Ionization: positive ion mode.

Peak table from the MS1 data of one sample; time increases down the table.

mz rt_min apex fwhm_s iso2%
541.430 14.80 4.1e1 6 -
528.409 14.81 1.1e2 20 -
433.335 14.81 4.5e1 4 -
115.966 14.81 4.1e1 11 -
536.504 14.81 3.8e1 5 -
409.341 14.81 4.2e1 3 -
557.441 14.81 3.7e1 3 -
482.421 14.82 1.1e2 5 -
450.388 14.82 5.5e1 4 -
407.328 14.82 3.9e1 3 -
464.410 14.83 7.1e1 6 -
489.396 14.83 6.4e1 8 -
477.411 14.83 6.0e1 6 -
543.446 14.83 6.0e1 3 -
512.400 14.83 6.0e1 3 -
524.487 14.83 5.9e1 7 -
396.331 14.83 5.5e1 15 -
474.387 14.83 4.0e1 9 -
142.988 14.83 3.8e1 30 -
454.361 14.84 6.7e1 9 -
566.553 14.84 5.4e1 7 -
505.447 14.84 5.3e1 14 -
470.459 14.84 4.6e1 7 -
632.583 14.84 3.7e1 5 -
576.521 14.85 5.8e1 6 -
584.476 14.85 5.2e1 7 -
411.347 14.85 3.8e1 6 -
512.502 14.85 3.5e1 5 -
462.398 14.85 3.4e1 5 -
283.274 14.86 1.2e2 5 -
271.280 14.86 5.5e1 4 -
533.469 14.86 5.4e1 4 -
592.558 14.86 5.0e1 2 -
149.022 14.86 4.6e1 29 -
420.340 14.86 4.1e1 4 -
425.362 14.86 3.7e1 5 -
582.580 14.86 3.5e1 10 -
658.503 14.87 9.7e1 18 -
421.345 14.87 7.3e1 10 -
556.439 14.87 7.2e1 11 -
449.371 14.87 5.8e1 12 -
439.381 14.87 5.3e1 6 -
174.954 14.87 4.1e1 14 -
594.582 14.87 4.1e1 4 -
554.563 14.87 2.9e1 3 -
540.435 14.87 6.5e1 16 -
517.428 14.87 6.2e1 3 -
473.368 14.87 5.4e1 8 -
516.437 14.87 5.3e1 5 -
546.483 14.87 4.6e1 7 -
391.281 14.87 4.2e1 4 -
470.451 14.87 3.8e1 7 -
377.307 14.87 3.6e1 6 -
630.465 14.87 3.2e1 3 -
525.507 14.87 3.0e1 4 -
552.532 14.88 5.5e1 16 -
561.497 14.88 3.4e1 5 -
624.621 14.88 3.4e1 4 -
519.452 14.89 5.0e1 15 -
614.479 14.90 1.1e2 32 -
451.384 14.90 6.3e1 3 -
495.451 14.90 6.2e1 12 -
453.409 14.90 5.5e1 3 -
545.466 14.90 4.3e1 10 -
467.423 14.91 5.9e1 8 -
422.356 14.91 5.1e1 15 -
456.442 14.91 4.9e1 9 -
434.350 14.91 4.7e1 5 -
585.471 14.91 4.6e1 4 -
537.501 14.91 4.3e1 6 -
569.468 14.91 3.6e1 6 -
397.339 14.91 3.3e1 5 -
445.324 14.92 8.2e1 25 -
507.453 14.92 6.8e1 9 -
464.406 14.92 6.0e1 4 -
549.501 14.92 6.0e1 5 -
557.456 14.92 5.1e1 10 -
401.279 14.92 4.7e1 7 -
575.514 14.92 4.7e1 3 -
539.508 14.92 3.6e1 7 -
610.620 14.92 3.3e1 3 -
760.570 14.92 3.0e1 3 -
521.466 14.92 6.5e1 9 -
461.371 14.92 5.9e1 6 -
628.508 14.92 5.7e1 5 -
604.556 14.92 5.3e1 10 -
663.457 14.92 3.3e1 4 -
492.437 14.93 9.5e1 8 -
182.957 14.93 9.1e1 5 -
536.491 14.93 6.8e1 7 -
538.511 14.93 6.7e1 4 -
488.402 14.93 5.8e1 13 -
616.450 14.93 5.5e1 9 -
672.517 14.93 5.1e1 12 -
426.393 14.93 4.6e1 5 -
407.333 14.93 3.4e1 5 -
286.906 14.93 3.1e1 4 -
615.479 14.94 6.0e1 5 -
524.499 14.94 6.0e1 6 -
284.905 14.94 6.0e1 8 -
